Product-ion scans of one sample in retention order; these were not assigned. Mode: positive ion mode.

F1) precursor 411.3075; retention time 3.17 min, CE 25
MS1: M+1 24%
{411.3066 ... 100, 90.9769 ... 2, 95.0856 ... 1, 220.9340 ... 1, 109.1010 ... 1, 81.0702 ... 1, 85.1015 ... 1, 82.9453 ... 1, 80.9480 ... 1, 370.2215 ... 1, 183.1737 ... 1, 99.0443 ... 1}

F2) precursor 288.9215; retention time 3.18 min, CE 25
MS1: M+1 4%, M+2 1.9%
{90.9769 ... 100, 220.9341 ... 63}

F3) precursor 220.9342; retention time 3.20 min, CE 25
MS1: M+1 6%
{90.9769 ... 100}

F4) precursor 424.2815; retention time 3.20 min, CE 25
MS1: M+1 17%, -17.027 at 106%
{220.9341 ... 100, 90.9770 ... 84, 288.9212 ... 80, 304.2606 ... 10, 96.9923 ... 9, 383.2196 ... 9, 239.1478 ... 9, 149.0225 ... 7, 300.2883 ... 7, 133.0852 ... 6, 80.9480 ... 5, 237.1479 ... 5, 257.1170 ... 5, 93.0845 ... 3}

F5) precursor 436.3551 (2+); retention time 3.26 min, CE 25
{436.3551 ... 100, 288.9211 ... 21, 220.9341 ... 20, 90.9770 ... 11, 124.9998 ... 6, 184.0730 ... 5, 86.0969 ... 5, 149.0230 ... 3, 282.9051 ... 2, 80.9481 ... 2, 339.2207 ... 2, 350.8898 ... 2, 215.0135 ... 2, 470.7906 ... 1, 250.9407 ... 1, 308.0009 ... 1, 403.7445 ... 1, 352.8597 ... 1, 99.4359 ... 1}

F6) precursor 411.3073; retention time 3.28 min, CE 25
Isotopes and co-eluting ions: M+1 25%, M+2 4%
{411.3069 ... 100}

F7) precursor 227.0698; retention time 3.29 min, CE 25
{90.9769 ... 100, 84.9601 ... 29, 143.9965 ... 22, 158.9638 ... 15, 125.9861 ... 14, 163.0275 ... 7, 184.0988 ... 6, 167.0127 ... 5, 102.9705 ... 5, 186.0427 ... 4, 210.1855 ... 3, 191.1056 ... 3, 162.0069 ... 3, 125.0963 ... 3, 189.1113 ... 3, 97.1015 ... 2, 95.0858 ... 2}

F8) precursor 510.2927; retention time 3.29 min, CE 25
{104.1071 ... 100, 510.2913 ... 97, 449.2394 ... 68, 167.9794 ... 40, 184.0730 ... 10, 467.2518 ... 4, 86.0968 ... 4, 124.9996 ... 2, 90.9769 ... 2}

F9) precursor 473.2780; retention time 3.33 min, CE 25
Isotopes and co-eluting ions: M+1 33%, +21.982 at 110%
{427.2721 ... 100, 473.2810 ... 16, 361.1928 ... 15, 90.9769 ... 15, 88.1125 ... 8, 172.1154 ... 8, 417.2555 ... 7, 205.0385 ... 7, 355.8722 ... 5, 353.2351 ... 5, 187.0275 ... 4, 282.9034 ... 4, 116.0529 ... 4, 445.2816 ... 3, 131.0016 ... 3, 337.8631 ... 3, 80.9482 ... 2, 325.2101 ... 2, 256.9046 ... 2, 305.1295 ... 2, 288.0338 ... 2}

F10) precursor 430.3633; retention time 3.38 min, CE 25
{90.9769 ... 100, 226.9507 ... 94, 158.9644 ... 76, 294.8785 ... 45, 387.8439 ... 43, 213.9079 ... 38, 213.8865 ... 34, 316.8695 ... 32, 360.0290 ... 31, 164.9201 ... 19, 220.9355 ... 18, 344.9809 ... 17}

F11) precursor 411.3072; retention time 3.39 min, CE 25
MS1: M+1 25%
{411.3069 ... 100}

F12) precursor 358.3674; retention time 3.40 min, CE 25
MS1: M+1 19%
{358.3675 ... 100, 90.9770 ... 5, 298.8764 ... 4, 220.9342 ... 2, 80.9482 ... 2, 248.9017 ... 1, 221.9366 ... 1, 116.0526 ... 1, 340.3556 ... 1, 316.8899 ... 1, 168.9631 ... 1, 312.3240 ... 1, 330.8968 ... 1, 298.9118 ... 1, 86.9396 ... 1}

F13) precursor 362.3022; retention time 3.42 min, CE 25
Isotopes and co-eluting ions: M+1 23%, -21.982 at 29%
{362.2988 ... 100, 90.9768 ... 13, 294.8780 ... 11, 158.9637 ... 8, 164.9202 ... 7, 327.2515 ... 6, 253.8661 ... 6, 271.8756 ... 4, 316.8697 ... 3, 266.8926 ... 3, 226.9503 ... 3, 298.9356 ... 3, 96.9221 ... 3, 221.8768 ... 2, 300.2910 ... 2, 293.8972 ... 2, 215.2077 ... 2, 244.9029 ... 2, 80.9483 ... 2, 256.2641 ... 2, 280.9248 ... 2, 168.9697 ... 1}

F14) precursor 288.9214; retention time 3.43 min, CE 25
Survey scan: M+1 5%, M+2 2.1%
{90.9769 ... 100, 220.9340 ... 59}

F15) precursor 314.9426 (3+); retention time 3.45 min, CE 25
{268.9109 ... 100, 250.9005 ... 75, 203.1273 ... 56, 259.1896 ... 35, 280.2345 ... 17, 298.2448 ... 16, 232.8899 ... 15, 273.9172 ... 14, 291.9270 ... 14, 139.1115 ... 13, 90.9770 ... 12, 264.8701 ... 9, 246.8593 ... 9, 224.9212 ... 9, 286.9215 ... 8, 185.1177 ... 8, 310.9586 ... 7, 206.9114 ... 5, 246.9465 ... 5, 121.1021 ... 4, 98.9196 ... 4, 184.8872 ... 4}

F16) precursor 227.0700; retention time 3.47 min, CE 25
{90.9769 ... 100, 84.9601 ... 28, 143.9966 ... 21, 158.9637 ... 17, 210.1849 ... 17, 125.9862 ... 13, 163.0276 ... 6, 102.9706 ... 5, 184.0993 ... 4, 167.0126 ... 4, 125.0958 ... 4, 162.0068 ... 3, 81.0703 ... 3, 191.1064 ... 3, 186.0439 ... 3, 189.1119 ... 3, 174.1357 ... 3, 145.0168 ... 2, 97.1015 ... 2, 95.0859 ... 2}

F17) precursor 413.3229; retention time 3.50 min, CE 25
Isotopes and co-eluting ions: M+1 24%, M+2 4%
{413.3224 ... 100}

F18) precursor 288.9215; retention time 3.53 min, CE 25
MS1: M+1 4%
{90.9769 ... 100, 220.9341 ... 61}

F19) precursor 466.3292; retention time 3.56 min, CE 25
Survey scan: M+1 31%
{294.3150 ... 100, 466.3261 ... 63, 312.3247 ... 57, 448.3165 ... 35, 378.3733 ... 29, 90.9770 ... 26, 449.4453 ... 24, 262.9239 ... 22, 80.9483 ... 9, 422.8020 ... 9, 392.2910 ... 6, 407.3185 ... 6, 194.9360 ... 5, 395.3978 ... 5, 282.9044 ... 5, 239.1486 ... 4, 369.9283 ... 4, 120.0042 ... 4, 127.9683 ... 4}

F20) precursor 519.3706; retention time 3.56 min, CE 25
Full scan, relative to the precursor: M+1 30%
{418.2498 ... 100, 362.1869 ... 93, 474.3122 ... 87, 451.2732 ... 19, 299.0608 ... 18, 469.2827 ... 18, 90.9770 ... 12, 501.4857 ... 9, 167.0558 ... 6, 215.2116 ... 6, 306.1261 ... 5, 95.0862 ... 4, 333.9871 ... 4, 396.4674 ... 3, 81.8759 ... 3, 262.9218 ... 3, 224.7918 ... 3, 126.0355 ... 3, 244.7759 ... 3}

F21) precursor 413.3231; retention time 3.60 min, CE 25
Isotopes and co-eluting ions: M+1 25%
{413.3225 ... 100, 90.9769 ... 1}

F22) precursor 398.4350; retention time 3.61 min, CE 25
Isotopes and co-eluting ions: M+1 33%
{398.4347 ... 100, 90.9769 ... 2, 262.9226 ... 1, 80.9481 ... 1}

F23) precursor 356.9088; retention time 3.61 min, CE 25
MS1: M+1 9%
{220.9341 ... 100, 90.9769 ... 62, 288.9215 ... 45, 158.9634 ... 3, 328.8640 ... 3, 226.9516 ... 2, 287.0093 ... 2}

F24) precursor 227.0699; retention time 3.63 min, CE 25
{90.9770 ... 100, 84.9601 ... 27, 143.9966 ... 21, 158.9638 ... 15, 125.9862 ... 13, 163.0275 ... 7, 167.0128 ... 4, 102.9705 ... 4, 184.0993 ... 4, 125.0959 ... 3, 191.1058 ... 3, 162.0067 ... 3, 210.1844 ... 2, 189.1123 ... 2}

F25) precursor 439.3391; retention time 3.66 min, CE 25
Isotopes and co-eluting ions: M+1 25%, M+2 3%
{439.3377 ... 100, 90.9769 ... 2, 220.9344 ... 1, 95.0856 ... 1, 81.0701 ... 1, 183.1737 ... 1, 109.1011 ... 1, 85.1013 ... 1}

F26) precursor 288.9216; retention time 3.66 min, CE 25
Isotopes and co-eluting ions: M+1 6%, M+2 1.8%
{90.9769 ... 100, 220.9340 ... 60}

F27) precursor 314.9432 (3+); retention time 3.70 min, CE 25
{268.9110 ... 100, 250.9005 ... 76, 203.1274 ... 53, 259.1901 ... 36, 298.2455 ... 17, 280.2346 ... 16, 232.8896 ... 15, 273.9163 ... 14, 291.9272 ... 12, 139.1114 ... 10, 90.9769 ... 10, 224.9211 ... 9, 164.9200 ... 8, 286.9217 ... 6, 310.9571 ... 6, 264.8706 ... 5, 246.9440 ... 5, 246.8592 ... 5, 98.9192 ... 5, 121.1015 ... 5, 184.8884 ... 5, 206.9104 ... 4}

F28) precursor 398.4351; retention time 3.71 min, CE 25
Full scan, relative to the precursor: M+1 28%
{398.4347 ... 100, 90.9770 ... 1}

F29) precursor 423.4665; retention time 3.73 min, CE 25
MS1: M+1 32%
{423.4662 ... 100, 90.9769 ... 2, 80.9482 ... 1}

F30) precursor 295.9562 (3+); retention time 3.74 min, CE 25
{90.9769 ... 100, 279.2319 ... 8, 278.2177 ... 7, 228.0375 ... 5, 80.9482 ... 5, 215.5387 ... 3, 82.9450 ... 2}

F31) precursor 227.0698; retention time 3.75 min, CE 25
{90.9769 ... 100, 84.9601 ... 28, 143.9966 ... 22, 158.9638 ... 16, 125.9861 ... 15, 163.0271 ... 7, 184.0991 ... 5, 102.9705 ... 5, 167.0127 ... 4, 125.0960 ... 3, 186.0430 ... 3, 162.0069 ... 3, 189.1112 ... 3}

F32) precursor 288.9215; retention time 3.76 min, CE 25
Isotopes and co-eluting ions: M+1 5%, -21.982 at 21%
{90.9769 ... 100, 220.9341 ... 57}

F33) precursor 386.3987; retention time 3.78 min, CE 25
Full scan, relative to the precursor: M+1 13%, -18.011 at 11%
{386.3985 ... 100, 90.9769 ... 7, 213.8872 ... 2, 250.9385 ... 1, 238.9069 ... 1, 232.9283 ... 1, 358.8946 ... 1, 106.0867 ... 1, 321.9960 ... 1}

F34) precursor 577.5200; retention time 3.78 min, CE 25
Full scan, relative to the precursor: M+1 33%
{577.5151 ... 100, 95.0859 ... 21, 109.1015 ... 14, 81.0702 ... 13, 83.0859 ... 11, 97.1014 ... 10, 85.1013 ... 9, 135.1162 ... 8, 265.2518 ... 8, 123.1164 ... 7, 90.9764 ... 6, 239.2360 ... 6, 301.8528 ... 4, 121.1009 ... 4, 111.1166 ... 4, 509.7413 ... 4, 239.0935 ... 4, 247.2414 ... 4, 437.7571 ... 3, 453.7547 ... 3, 184.0729 ... 3, 133.0849 ... 3}

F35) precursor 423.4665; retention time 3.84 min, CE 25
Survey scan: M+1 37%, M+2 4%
{423.4659 ... 100, 90.9770 ... 1}

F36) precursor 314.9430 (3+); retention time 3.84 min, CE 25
{268.9107 ... 100, 250.9005 ... 67, 203.1274 ... 51, 259.1892 ... 32, 298.2449 ... 19, 280.2346 ... 18, 184.8887 ... 15, 139.1111 ... 13, 273.9159 ... 12, 246.8594 ... 12, 232.8900 ... 12, 264.8702 ... 12, 90.9768 ... 9, 291.9263 ... 9, 224.9203 ... 8, 206.9112 ... 7, 246.9440 ... 7, 185.1169 ... 7, 164.9199 ... 6, 310.9585 ... 6, 80.9481 ... 6, 286.9206 ... 6}

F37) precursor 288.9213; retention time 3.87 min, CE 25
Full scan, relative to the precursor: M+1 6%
{90.9769 ... 100, 220.9341 ... 56}

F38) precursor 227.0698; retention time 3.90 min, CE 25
{90.9770 ... 100, 84.9601 ... 29, 143.9966 ... 24, 158.9638 ... 18, 125.9862 ... 14, 163.0275 ... 7, 167.0127 ... 6, 102.9705 ... 5, 184.0992 ... 4, 191.1062 ... 3, 125.0957 ... 3, 162.0071 ... 3, 186.0426 ... 3, 189.1110 ... 2}

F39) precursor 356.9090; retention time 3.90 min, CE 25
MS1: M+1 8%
{220.9340 ... 100, 90.9770 ... 61, 288.9212 ... 42, 158.9635 ... 5, 226.9518 ... 4, 80.9479 ... 3, 328.8625 ... 3, 146.9902 ... 2, 217.9384 ... 2}

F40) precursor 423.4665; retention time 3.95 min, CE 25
{423.4660 ... 100, 90.9771 ... 4, 124.9523 ... 4, 149.0228 ... 2, 167.0333 ... 1, 142.9628 ... 1, 355.2488 ... 1, 395.2421 ... 1, 80.9479 ... 1, 385.8548 ... 1, 121.0999 ... 1, 92.9018 ... 1, 151.9993 ... 1, 299.2245 ... 1, 133.8956 ... 1, 168.0356 ... 1, 164.9211 ... 1}

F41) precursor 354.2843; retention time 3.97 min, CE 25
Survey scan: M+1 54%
{103.0755 ... 100, 90.9769 ... 16, 285.0089 ... 6, 91.0575 ... 6, 119.0701 ... 5, 87.0443 ... 4, 175.1315 ... 4, 163.1323 ... 4, 258.8924 ... 4, 215.0431 ... 4, 164.9199 ... 3, 354.2834 ... 3, 101.0962 ... 3, 80.9479 ... 3, 82.9452 ... 3, 90.0910 ... 3, 215.0250 ... 2, 95.0858 ... 2, 81.0699 ... 2, 158.1133 ... 2, 337.3083 ... 2}

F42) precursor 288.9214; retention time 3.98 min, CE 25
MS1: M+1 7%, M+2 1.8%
{90.9769 ... 100, 220.9341 ... 58}

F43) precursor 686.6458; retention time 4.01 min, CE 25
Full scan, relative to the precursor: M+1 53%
{361.0262 ... 100, 359.0263 ... 92, 431.0873 ... 71, 370.2166 ... 58, 360.0288 ... 50, 402.2433 ... 48, 357.0670 ... 47, 239.0948 ... 45, 372.2292 ... 42, 91.0576 ... 37, 355.0701 ... 34, 288.9228 ... 28, 273.9227 ... 27, 612.4720 ... 25, 430.0884 ... 23, 429.0885 ... 22, 356.0674 ... 22, 240.0947 ... 20, 225.0426 ... 20, 300.0626 ... 20, 241.0918 ... 19, 221.0846 ... 18}

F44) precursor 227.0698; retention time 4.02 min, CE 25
{90.9769 ... 100, 84.9601 ... 26, 143.9965 ... 20, 158.9638 ... 18, 125.9862 ... 12, 163.0275 ... 6, 184.0988 ... 4, 102.9705 ... 4, 167.0124 ... 4, 125.0961 ... 3, 162.0076 ... 3, 191.1060 ... 3, 186.0436 ... 2, 189.1121 ... 2, 209.1542 ... 2}

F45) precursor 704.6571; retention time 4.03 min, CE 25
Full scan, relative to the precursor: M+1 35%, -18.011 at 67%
{184.0731 ... 100, 686.5682 ... 20, 90.9767 ... 14, 85.1013 ... 9, 350.8887 ... 9, 214.7514 ... 9, 288.9220 ... 9, 668.8926 ... 8, 500.9821 ... 8, 687.5665 ... 8, 368.1521 ... 7, 93.9241 ... 7, 339.0726 ... 7}

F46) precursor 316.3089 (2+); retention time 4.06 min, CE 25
{492.4738 ... 100, 232.9277 ... 47, 140.1431 ... 43, 250.9377 ... 29, 518.4901 ... 28, 493.4770 ... 28, 270.9065 ... 15, 252.8955 ... 13, 214.9166 ... 13, 266.8926 ... 10, 255.9436 ... 7, 155.0705 ... 7, 279.7642 ... 6, 519.4920 ... 6, 90.9770 ... 5, 235.2050 ... 5, 204.1304 ... 5, 203.1265 ... 5, 217.1946 ... 4, 84.0812 ... 4, 274.9737 ... 4, 299.2557 ... 3}

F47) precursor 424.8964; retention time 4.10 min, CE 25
{220.9341 ... 100, 288.9214 ... 62, 90.9770 ... 50, 379.2515 ... 45, 384.2195 ... 31, 356.2232 ... 11, 95.0855 ... 7, 356.8482 ... 5, 112.9916 ... 4, 85.0651 ... 4, 158.9632 ... 4, 80.9482 ... 4, 131.0009 ... 4, 323.2247 ... 3, 239.1467 ... 3, 89.0594 ... 3, 217.9520 ... 3, 85.1003 ... 3, 101.8609 ... 3, 240.2710 ... 3, 348.3053 ... 3}

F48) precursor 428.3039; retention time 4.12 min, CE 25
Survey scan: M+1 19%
{382.2704 ... 100, 368.2466 ... 68, 340.2521 ... 13, 90.9769 ... 10, 326.2436 ... 7, 409.2725 ... 7, 359.0276 ... 6, 80.9481 ... 6, 381.2673 ... 5, 106.0865 ... 5, 220.9343 ... 4, 423.2931 ... 4, 85.0286 ... 4, 215.1278 ... 4, 386.2567 ... 3, 339.3228 ... 3, 325.2413 ... 3, 82.9450 ... 3, 259.2917 ... 2}

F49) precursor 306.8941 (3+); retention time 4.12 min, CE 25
{90.9770 ... 100, 238.9070 ... 20, 158.9641 ... 9, 260.8888 ... 7, 289.1775 ... 7, 216.8985 ... 6}

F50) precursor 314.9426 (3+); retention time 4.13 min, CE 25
{268.9108 ... 100, 250.9006 ... 75, 203.1274 ... 74, 259.1898 ... 42, 298.2452 ... 20, 280.2351 ... 19, 246.8589 ... 18, 90.9770 ... 18, 139.1113 ... 17, 264.8687 ... 16, 273.9178 ... 15, 232.8903 ... 11, 224.9216 ... 9, 286.9221 ... 9, 184.8893 ... 8, 185.1165 ... 8, 214.4710 ... 8, 206.9104 ... 8, 291.9296 ... 7, 149.0963 ... 7, 310.9568 ... 7, 268.9431 ... 6}

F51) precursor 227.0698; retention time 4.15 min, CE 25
{90.9770 ... 100, 84.9601 ... 32, 143.9966 ... 24, 158.9638 ... 17, 125.9862 ... 16, 163.0275 ... 7, 102.9706 ... 5, 184.0990 ... 5, 167.0128 ... 4, 162.0074 ... 3, 191.1061 ... 3, 125.0964 ... 3, 186.0435 ... 3, 189.1121 ... 3, 209.1532 ... 2, 107.0855 ... 2, 120.9808 ... 2, 145.0167 ... 2}

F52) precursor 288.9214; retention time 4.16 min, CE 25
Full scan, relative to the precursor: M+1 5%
{90.9769 ... 100, 220.9341 ... 59}

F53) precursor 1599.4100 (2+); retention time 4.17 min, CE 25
{586.3094 ... 100, 2593.0886 ... 22, 2319.3293 ... 22, 587.3153 ... 22, 2372.0195 ... 20, 830.1845 ... 18, 1201.1497 ... 17, 668.3742 ... 17, 217.9514 ... 17, 933.7819 ... 16, 433.6031 ... 16, 430.0529 ... 16, 519.9000 ... 15, 391.5952 ... 14}

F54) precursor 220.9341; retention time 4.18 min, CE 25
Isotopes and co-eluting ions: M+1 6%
{90.9769 ... 100}

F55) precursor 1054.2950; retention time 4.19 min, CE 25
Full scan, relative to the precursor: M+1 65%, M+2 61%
{299.0615 ... 100, 355.0687 ... 96, 239.0948 ... 57, 359.0286 ... 54, 429.0904 ... 32, 225.0423 ... 25, 167.0556 ... 24, 415.0373 ... 19, 91.0578 ... 18, 281.0492 ... 18, 90.9767 ... 17, 221.0848 ... 15, 418.9971 ... 14, 619.4697 ... 13, 75.9216 ... 12, 152.9153 ... 11, 81.0047 ... 10}

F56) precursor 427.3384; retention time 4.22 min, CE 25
{427.3387 ... 100, 381.2669 ... 94, 325.2400 ... 9, 161.0296 ... 7, 90.9769 ... 5, 220.9340 ... 3, 363.2569 ... 3, 422.2925 ... 2, 80.9482 ... 2}

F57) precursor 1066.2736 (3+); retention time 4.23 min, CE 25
{586.3094 ... 100, 699.3868 ... 40, 159.0910 ... 28, 587.3087 ... 25, 86.0968 ... 24, 958.5029 ... 20, 770.4260 ... 20, 871.4781 ... 18, 1057.5756 ... 16, 781.4531 ... 12, 2249.6584 ... 10, 2084.9912 ... 9, 606.3542 ... 9, 998.1932 ... 9, 216.5070 ... 9, 428.5955 ... 8, 524.8482 ... 8, 114.2973 ... 8, 502.6051 ... 8, 309.2216 ... 8, 217.9519 ... 8, 115.7336 ... 8}

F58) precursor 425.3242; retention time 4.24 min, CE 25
{425.3221 ... 100, 220.9341 ... 53, 90.9770 ... 40, 288.9213 ... 29, 384.2225 ... 6, 298.8764 ... 6, 95.0854 ... 3, 357.9263 ... 3, 113.0592 ... 3, 356.2227 ... 3, 288.8875 ... 3, 295.9566 ... 2, 80.9480 ... 2, 221.9367 ... 2, 81.0703 ... 2, 85.1013 ... 2, 226.9506 ... 2, 109.1003 ... 2, 88.1123 ... 1, 78.0842 ... 1}

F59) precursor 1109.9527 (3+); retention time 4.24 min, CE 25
{586.3076 ... 100, 159.0917 ... 25, 587.3102 ... 24, 216.0516 ... 18, 958.5067 ... 16, 770.4281 ... 16, 707.3890 ... 15, 866.4908 ... 14, 86.0969 ... 14, 699.3962 ... 13, 783.3867 ... 12, 120.0814 ... 11, 1304.9114 ... 11, 959.5185 ... 11, 271.5956 ... 9, 127.0319 ... 8, 108.5252 ... 7}

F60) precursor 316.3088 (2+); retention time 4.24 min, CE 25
{492.4733 ... 100, 232.9277 ... 76, 250.9381 ... 44, 140.1430 ... 39, 270.9066 ... 31, 493.4766 ... 26, 518.4874 ... 23, 266.8926 ... 19, 252.8955 ... 19, 214.9172 ... 18, 255.9439 ... 14, 155.0696 ... 9, 203.1267 ... 7, 279.7629 ... 7, 273.9525 ... 6, 204.1306 ... 6, 235.2063 ... 6, 274.9742 ... 6, 519.4893 ... 6, 292.9854 ... 5, 90.9769 ... 5, 250.9066 ... 4}

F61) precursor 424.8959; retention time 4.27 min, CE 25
{220.9340 ... 100, 288.9211 ... 64, 90.9769 ... 62, 214.2225 ... 9, 226.9495 ... 6, 384.2259 ... 5, 113.0595 ... 5, 378.8391 ... 4, 80.9482 ... 4, 81.0703 ... 4, 356.8483 ... 4, 95.0856 ... 4, 85.1015 ... 4, 328.8650 ... 3, 356.2235 ... 3, 109.1011 ... 3, 97.1012 ... 3}

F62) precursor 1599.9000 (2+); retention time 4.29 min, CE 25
{586.3069 ... 100, 587.3150 ... 34, 301.2097 ... 23, 214.9928 ... 20, 699.3838 ... 20, 651.3447 ... 15, 1911.3055 ... 14, 1409.6920 ... 13, 958.4901 ... 13, 175.1188 ... 13, 234.2641 ... 11, 538.2660 ... 11, 560.6341 ... 10, 899.7285 ... 10, 99.4434 ... 10, 156.4387 ... 10, 228.9413 ... 9}

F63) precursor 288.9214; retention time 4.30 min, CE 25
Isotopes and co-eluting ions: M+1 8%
{90.9770 ... 100, 220.9341 ... 59}

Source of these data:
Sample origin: Homo sapiens
Instrument: ABI Sciex 6600 TripleTOF
Study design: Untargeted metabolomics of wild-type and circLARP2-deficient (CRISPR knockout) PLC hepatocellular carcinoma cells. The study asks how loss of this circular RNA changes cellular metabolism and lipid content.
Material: Cultured cells
Genotype: circLARP2 knockout
Strain: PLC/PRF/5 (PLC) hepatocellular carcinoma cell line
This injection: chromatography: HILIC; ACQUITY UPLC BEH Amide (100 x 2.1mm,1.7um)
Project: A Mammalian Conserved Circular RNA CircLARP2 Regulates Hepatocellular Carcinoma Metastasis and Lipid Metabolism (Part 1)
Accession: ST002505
